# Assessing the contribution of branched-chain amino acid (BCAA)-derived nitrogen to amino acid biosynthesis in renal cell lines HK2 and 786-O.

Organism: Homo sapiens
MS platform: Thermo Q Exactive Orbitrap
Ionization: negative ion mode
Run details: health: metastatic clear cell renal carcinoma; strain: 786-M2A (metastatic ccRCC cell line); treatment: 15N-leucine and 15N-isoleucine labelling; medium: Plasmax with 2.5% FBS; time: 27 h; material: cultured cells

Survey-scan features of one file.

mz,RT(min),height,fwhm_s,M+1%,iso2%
95.980,14.84,3.3e5,39,-,-
76.970,14.84,2.1e5,60,-,-
78.919,14.84,2.0e5,48,-,-
194.915,14.84,6.2e4,77,-,-
105.936,14.86,6.2e5,47,-,-
107.934,14.86,3.0e5,54,-,-
80.917,14.86,2.3e5,38,-,-
140.919,14.86,1.6e5,46,-,-
146.966,14.89,5.3e5,14,-,-
96.960,14.89,1.5e5,10,-,-
157.123,14.91,9.5e5,52,-,-
96.977,14.91,2.5e5,17,-,-
125.900,14.93,1.5e5,17,-,-
123.902,14.95,4.7e5,14,-,-
144.975,14.95,4.6e5,177,-,-
101.024,14.99,2.0e5,57,-,-
485.198,15.01,7.7e4,14,-,-
240.143,15.01,6.6e4,210,-,-
96.985,15.01,6.6e4,231,-,-
144.975,15.03,4.3e5,9,-,-
252.485,15.03,8.6e4,13,-,-
125.900,15.06,1.5e5,22,-,-
132.923,15.06,7.3e4,168,-,-
521.983,15.10,1.7e5,76,-,-
198.954,15.10,1.0e5,272,-,-
115.040,15.12,2.1e5,14,-,-
129.092,15.14,5.4e5,31,-,-
80.917,15.14,2.2e5,16,-,-
89.024,15.14,2.2e5,48,-,-
155.947,15.14,6.1e4,155,-,-
233.924,15.16,6.3e4,135,-,-
105.936,15.19,6.5e5,18,-,-
146.966,15.21,7.1e5,12,-,-
239.140,15.21,4.4e5,256,-,-
134.047,15.21,1.7e5,136,-,-
154.947,15.23,5.1e5,181,-,-
232.924,15.23,3.8e5,160,-,-
98.025,15.23,2.5e5,17,-,-
76.970,15.23,2.2e5,30,-,-
174.954,15.23,1.9e5,193,-,-
123.902,15.25,4.4e5,46,-,-
173.957,15.25,2.7e5,192,16,-
99.926,15.25,1.5e5,17,-,-
164.035,15.27,1.9e5,214,-,-
230.075,15.27,6.3e4,16,-,-
146.966,15.30,6.6e5,9,-,-
94.993,15.32,4.2e5,6,-,-
145.123,15.32,2.0e5,35,-,-
115.040,15.32,2.0e5,10,-,-
96.960,15.32,1.3e5,14,-,-
80.965,15.34,1.6e5,80,-,-
85.029,15.38,2.5e5,21,-,-
154.037,15.38,5.5e4,163,-,-
107.934,15.40,2.9e5,5,-,-
156.943,15.47,6.0e5,112,-,-
89.024,15.47,2.4e5,22,-,-
105.936,15.49,6.8e5,15,-,-
107.934,15.51,3.2e5,21,-,-
80.917,15.51,2.3e5,13,-,-
125.900,15.51,1.6e5,27,-,-
346.844,15.51,1.1e5,125,-,-
117.928,15.53,2.6e5,8,-,-
280.873,15.53,1.0e5,146,-,-
138.019,15.55,4.7e5,213,-,-
121.029,15.60,6.4e5,32,-,-
103.999,15.62,2.0e5,100,-,-
129.092,15.64,5.2e5,8,-,-
115.040,15.66,2.2e5,35,-,-
96.960,15.66,1.1e5,10,-,-
117.928,15.68,2.6e5,16,-,-
96.977,15.70,1.9e5,13,-,-
76.970,15.72,2.0e5,8,-,-
80.917,15.74,2.2e5,10,-,-
78.959,15.77,2.3e5,26,-,-
157.123,15.79,8.8e5,35,-,-
146.966,15.79,6.8e5,27,-,-
129.092,15.79,5.3e5,33,-,-
95.980,15.79,3.3e5,75,-,-
89.024,15.79,2.1e5,17,-,-
102.056,15.81,2.5e5,114,-,-
76.970,15.85,2.1e5,8,-,-
146.966,15.88,6.1e5,5,-,-
121.029,15.96,6.4e5,19,-,-
94.993,15.96,5.6e5,8,-,-
107.934,15.96,3.3e5,13,-,-
89.024,15.96,2.2e5,78,-,-
76.970,15.96,2.1e5,9,-,-
96.009,15.96,2.0e5,101,-,-
125.900,15.96,1.8e5,35,-,-
256.890,15.96,7.5e4,135,-,-
117.928,15.98,2.7e5,12,-,-
98.025,15.98,2.6e5,122,-,-
123.902,16.02,5.0e5,14,-,-
78.919,16.05,2.0e5,109,-,-
281.150,16.05,1.3e5,224,-,-
156.943,16.11,6.5e5,23,-,-
83.036,16.11,5.9e4,181,-,-
80.917,16.13,2.3e5,21,-,-
76.970,16.20,2.1e5,14,-,-
125.900,16.20,1.8e5,13,-,-
94.993,16.22,6.4e5,14,-,-
80.917,16.24,2.4e5,40,-,-
115.040,16.24,2.1e5,20,-,-
123.902,16.26,4.9e5,17,-,-
117.928,16.28,2.4e5,18,-,-
190.918,16.30,6.0e4,124,-,-
129.092,16.33,5.4e5,12,-,-
95.980,16.33,3.1e5,17,-,-
78.959,16.33,1.8e5,17,-,-
164.939,16.33,5.6e4,144,-,-
125.900,16.37,1.6e5,9,-,-
125.900,16.54,1.9e5,10,-,-
156.943,16.56,7.7e5,19,-,-
219.186,16.56,8.5e4,188,-,-
157.123,16.58,9.0e5,19,-,-
94.993,16.58,7.1e5,28,-,-
144.975,16.58,6.2e5,82,-,-
115.040,16.58,2.2e5,14,-,-
123.902,16.60,5.1e5,20,-,-
94.964,16.62,1.1e5,163,-,-
134.961,16.67,2.2e5,219,-,-
87.009,16.67,1.2e5,130,-,-
96.960,16.69,1.0e5,91,-,-
146.966,16.71,7.6e5,63,-,-
308.882,16.71,5.9e4,72,-,-
156.943,16.82,7.8e5,5,-,-
123.902,16.82,6.0e5,14,-,-
129.092,16.82,5.5e5,6,-,-
125.900,16.82,2.2e5,27,-,-
115.003,16.82,1.1e5,36,-,-
105.936,16.84,7.6e5,64,-,-
140.919,16.84,1.6e5,131,-,-
85.029,16.86,2.3e5,94,-,-
80.917,16.88,2.1e5,26,-,-
101.024,16.90,2.0e5,88,-,-
94.993,16.95,8.1e5,13,-,-
156.943,16.99,9.0e5,10,-,-
172.970,16.99,7.9e4,129,-,-
341.868,16.99,6.6e4,31,-,-
121.029,17.01,6.7e5,68,-,-
123.902,17.03,5.9e5,15,-,-
76.970,17.03,2.0e5,28,-,-
156.943,17.05,9.3e5,5,-,-
115.003,17.07,8.7e4,21,-,-
160.949,17.12,5.7e4,87,-,-
146.966,17.14,6.8e5,15,-,-
361.864,17.14,6.1e4,50,-,-
139.975,17.14,5.9e4,63,-,-
157.123,17.16,9.3e5,55,-,-
129.092,17.16,5.9e5,26,-,-
85.029,17.18,2.4e5,14,-,-
116.959,17.18,1.5e5,68,-,-
94.993,17.20,8.1e5,27,-,-
120.972,17.22,1.9e5,94,-,-
92.021,17.22,1.6e5,147,-,-
118.009,17.22,8.1e4,98,-,-
115.003,17.22,7.6e4,14,-,-
115.040,17.24,2.2e5,15,-,-
100.981,17.24,6.2e4,6,-,-
123.902,17.27,6.2e5,14,-,-
167.851,17.27,3.7e5,119,-,-
125.900,17.27,2.2e5,17,-,-
89.024,17.27,2.2e5,19,-,-
171.847,17.27,1.6e5,116,-,-
556.805,17.27,6.0e4,9,-,-
160.849,17.27,5.7e4,39,-,-
169.849,17.29,5.0e5,123,-,-
107.934,17.29,3.8e5,91,-,-
101.981,17.29,3.0e5,36,-,-
629.784,17.29,7.4e4,9,-,-
105.936,17.31,8.3e5,23,-,-
140.965,17.31,1.7e5,11,-,-
134.985,17.31,1.1e5,9,-,-
205.935,17.31,8.7e4,8,-,-
130.964,17.31,7.3e4,5,-,-
136.962,17.33,1.4e5,13,-,-
166.949,17.33,1.2e5,7,-,-
200.932,17.33,9.2e4,13,-,-
196.935,17.35,3.2e5,13,-,-
200.957,17.35,2.4e5,10,-,-
246.929,17.35,2.1e5,11,-,-
306.897,17.35,2.0e5,9,-,-
306.921,17.35,1.8e5,14,-,-
100.993,17.35,5.5e4,4,-,-
158.944,17.37,4.5e5,11,-,-
224.915,17.37,4.1e5,14,-,-
162.937,17.37,3.1e5,6,-,-
180.958,17.37,2.0e5,15,-,-
162.974,17.37,9.8e4,5,-,-
264.908,17.39,3.3e5,11,-,-
82.973,17.39,3.1e5,6,-,-
500.814,17.39,3.1e5,10,-,-
288.887,17.39,2.4e5,21,-,-
100.974,17.39,1.4e5,9,-,-
100.990,17.41,4.6e5,13,-,-
100.982,17.41,3.5e5,11,-,-
370.872,17.41,3.4e5,15,-,-
118.951,17.41,2.7e5,14,-,-
495.841,17.41,2.1e5,13,-,-
124.983,17.41,2.0e5,22,-,-
